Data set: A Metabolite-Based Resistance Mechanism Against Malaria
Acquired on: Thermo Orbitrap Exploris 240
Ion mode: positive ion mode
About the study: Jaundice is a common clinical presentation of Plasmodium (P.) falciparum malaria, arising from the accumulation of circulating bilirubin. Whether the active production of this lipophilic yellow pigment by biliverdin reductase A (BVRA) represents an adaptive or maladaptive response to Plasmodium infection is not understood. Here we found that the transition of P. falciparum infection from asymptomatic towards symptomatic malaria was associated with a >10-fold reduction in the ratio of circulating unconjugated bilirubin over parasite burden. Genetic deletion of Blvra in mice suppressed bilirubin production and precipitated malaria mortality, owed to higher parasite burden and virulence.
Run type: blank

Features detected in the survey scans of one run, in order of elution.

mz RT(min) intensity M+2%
221.169 1.03 3.7e4 -
214.003 1.03 2.1e4 -
394.342 1.03 1.4e4 -
89.079 1.03 1.3e4 -
190.987 1.03 1.2e4 -
112.050 1.03 1.0e4 -
485.358 1.05 2.0e4 -
137.046 1.05 1.3e4 -
182.022 1.05 9.8e3 -
137.987 1.06 1.1e4 -
124.087 1.08 7.2e4 -
113.071 1.08 6.2e4 -
172.977 1.08 5.5e4 -
416.373 1.08 2.2e4 -
90.976 1.09 1.8e4 -
144.102 1.09 1.4e4 -
112.018 1.09 1.3e4 -
75.093 1.09 1.2e4 -
215.983 1.09 9.6e3 -
246.206 1.11 1.6e4 -
374.301 1.12 3.2e4 -
707.490 1.12 1.5e4 -
370.294 1.12 1.1e4 -
80.948 1.14 1.4e4 -
327.007 1.14 1.1e4 -
162.907 1.16 1.4e4 -
173.117 1.16 1.1e4 -
273.253 1.17 2.7e4 -
107.967 1.17 1.5e4 -
182.165 1.17 1.1e4 -
300.216 1.17 1.0e4 -
123.940 1.17 1.0e4 -
272.185 1.17 9.9e3 -
371.315 1.19 1.5e4 -
206.913 1.20 1.5e4 -
153.091 1.20 1.1e4 -
482.368 1.20 1.1e4 -
217.191 1.22 1.8e4 -
96.922 1.22 1.2e4 -
406.243 1.22 9.3e3 -
115.123 1.23 5.6e4 -
322.258 1.23 3.4e4 -
431.383 1.23 1.3e4 -
337.313 1.23 1.3e4 -
256.227 1.23 1.2e4 -
200.200 1.23 1.0e4 -
688.519 1.23 9.9e3 -
316.247 1.23 9.7e3 -
222.887 1.23 9.3e3 -
394.352 1.25 7.8e4 -
448.362 1.25 3.0e4 -
421.290 1.25 1.9e4 -
361.365 1.25 1.9e4 -
358.295 1.25 1.3e4 -
341.315 1.25 1.2e4 -
198.185 1.25 1.0e4 -
530.346 1.26 4.5e4 -
298.273 1.26 2.8e4 -
362.217 1.26 1.5e4 -
322.185 1.26 1.3e4 -
344.335 1.26 1.2e4 -
336.237 1.26 1.2e4 -
364.341 1.28 6.2e4 -
280.263 1.28 2.2e4 -
288.157 1.28 1.8e4 -
400.305 1.28 1.7e4 -
288.180 1.28 1.6e4 -
390.284 1.28 1.5e4 -
214.180 1.28 1.4e4 -
408.331 1.28 1.3e4 -
308.279 1.28 1.3e4 -
384.310 1.28 1.2e4 -
330.190 1.28 1.1e4 -
382.243 1.28 1.0e4 -
418.279 1.28 1.0e4 -
300.253 1.28 9.4e3 -
312.253 1.28 9.3e3 -
87.055 1.29 9.6e4 -
115.086 1.29 9.2e4 -
103.086 1.29 8.8e4 -
153.113 1.29 7.5e4 -
99.091 1.29 5.5e4 -
142.097 1.29 4.4e4 -
117.102 1.29 4.1e4 -
225.134 1.29 3.0e4 -
368.264 1.29 2.9e4 -
154.097 1.29 1.8e4 -
374.253 1.29 1.7e4 -
61.041 1.29 1.4e4 -
139.086 1.29 1.3e4 -
438.342 1.29 1.1e4 -
234.221 1.29 1.1e4 -
127.086 1.31 8.0e4 -
377.228 1.31 2.1e4 -
421.335 1.31 1.0e4 -
439.381 1.32 2.9e4 -
483.407 1.32 2.7e4 -
72.068 1.32 2.0e4 -
330.263 1.32 1.8e4 -
422.347 1.32 1.3e4 -
340.232 1.32 1.3e4 -
124.058 1.32 9.6e3 -
334.337 1.34 8.0e4 -
408.368 1.34 7.2e4 -
228.268 1.34 7.1e4 -
384.295 1.34 5.1e4 -
281.295 1.34 3.5e4 -
326.253 1.34 3.0e4 -
181.108 1.34 2.9e4 -
392.263 1.34 2.5e4 -
333.328 1.34 2.0e4 -
390.248 1.34 1.7e4 -
366.248 1.34 1.7e4 -
312.229 1.34 1.2e4 -
389.300 1.34 1.2e4 -
324.201 1.34 1.1e4 -
466.373 1.34 1.0e4 -
412.326 1.34 9.7e3 -
119.081 1.36 5.8e4 -
378.357 1.36 3.0e4 -
138.102 1.36 2.7e4 -
330.227 1.36 2.0e4 -
158.092 1.36 2.0e4 -
685.202 1.36 1.5e4 -
116.082 1.36 1.5e4 -
448.290 1.36 1.4e4 -
248.143 1.36 1.2e4 -
346.258 1.36 1.1e4 -
376.269 1.36 1.1e4 -
438.378 1.37 1.0e5 -
253.263 1.37 9.5e4 -
526.430 1.37 6.8e4 -
360.362 1.37 6.7e4 -
310.222 1.37 6.4e4 -
352.232 1.37 4.9e4 -
343.331 1.37 4.7e4 -
256.299 1.37 3.9e4 -
265.164 1.37 3.0e4 -
442.337 1.37 2.9e4 -
102.091 1.37 2.9e4 -
332.344 1.37 2.3e4 -
360.237 1.37 2.2e4 -
332.341 1.37 2.1e4 -
287.146 1.37 2.1e4 -
376.232 1.37 1.8e4 -
344.242 1.37 1.6e4 -
401.261 1.37 1.6e4 -
423.274 1.37 1.5e4 -
760.218 1.37 1.5e4 -
237.169 1.37 1.4e4 -
324.237 1.37 1.4e4 -
615.486 1.37 1.4e4 -
373.305 1.37 1.2e4 -
348.325 1.37 1.2e4 -
283.274 1.37 1.2e4 -
378.248 1.37 1.1e4 -
370.294 1.37 1.0e4 -
238.180 1.37 1.0e4 -
432.295 1.37 1.0e4 -
304.311 1.37 9.5e3 -
101.034 1.39 4.6e4 -
564.358 1.39 3.8e4 -
425.366 1.39 2.4e4 -
312.237 1.39 2.1e4 -
91.052 1.39 1.7e4 -
267.180 1.39 1.7e4 -
366.284 1.39 1.5e4 -
314.217 1.39 1.4e4 -
446.274 1.39 1.4e4 -
406.279 1.39 1.2e4 -
229.271 1.39 1.1e4 -
610.183 1.39 1.1e4 -
327.381 1.39 1.1e4 -
452.394 1.40 6.5e4 -
512.415 1.40 5.8e4 -
327.201 1.40 3.4e4 -
167.092 1.40 3.4e4 -
372.258 1.40 2.6e4 -
422.383 1.40 2.6e4 -
297.290 1.40 2.4e4 -
137.082 1.40 2.3e4 -
354.284 1.40 2.1e4 -
270.191 1.40 2.0e4 -
426.305 1.40 2.0e4 -
404.263 1.40 1.9e4 -
360.347 1.40 1.8e4 -
381.340 1.40 1.8e4 -
370.279 1.40 1.8e4 -
363.310 1.40 1.6e4 -
702.535 1.40 1.4e4 -
406.243 1.40 1.3e4 -
338.217 1.40 1.2e4 -
298.222 1.40 1.1e4 -
223.216 1.40 1.1e4 -
496.383 1.40 1.0e4 -
476.306 1.42 8.0e4 -
520.332 1.42 6.3e4 -
570.456 1.42 5.2e4 -
496.420 1.42 5.2e4 -
179.092 1.42 5.0e4 -
